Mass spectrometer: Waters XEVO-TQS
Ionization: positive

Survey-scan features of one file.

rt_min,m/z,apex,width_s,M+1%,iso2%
7.60,411.656,1.3e8,20,-,-
7.60,263.985,1.3e8,72,-,-
7.60,263.922,1.3e8,28,-,-
7.60,263.859,1.3e8,28,-,-
7.60,263.733,1.3e8,26,-,-
7.60,264.300,1.3e8,72,21,-
7.60,264.237,1.3e8,72,-,-
7.60,264.174,1.3e8,72,-,-
7.60,264.111,1.3e8,72,-,-
7.60,264.048,1.3e8,72,-,-
7.60,259.258,1.3e8,16,-,-
7.60,259.132,1.3e8,16,-,-
7.60,259.069,1.3e8,16,-,-
7.60,258.880,1.3e8,16,-,-
7.60,258.943,1.3e8,16,-,-
7.60,259.195,1.3e8,16,-,-
7.60,258.817,1.3e8,16,-,-
7.60,259.006,1.3e8,18,-,-
7.60,259.321,1.3e8,16,-,-
7.60,258.754,1.3e8,16,-,-
7.60,259.384,1.3e8,16,-,-
7.60,411.593,1.2e8,18,-,-
7.60,258.691,1.2e8,16,-,-
7.60,259.447,1.1e8,16,-,-
7.60,258.628,1.1e8,16,-,-
7.60,259.510,7.6e7,16,-,-
7.64,263.796,1.3e8,28,-,-
7.64,264.363,1.3e8,28,19,-
7.67,331.867,1.3e8,305,-,-
7.67,148.825,7.0e7,14,-,-
7.67,149.077,6.9e7,14,-,-
7.67,148.762,6.8e7,14,-,-
7.67,149.014,6.7e7,14,-,-
7.67,149.140,6.7e7,14,-,-
7.67,148.951,6.7e7,14,-,-
7.67,148.888,6.6e7,14,-,-
7.67,149.203,6.5e7,14,-,-
7.70,360.417,1.3e8,289,-,-
7.70,264.490,1.0e8,22,-,-
7.70,447.264,8.9e7,10,44,-
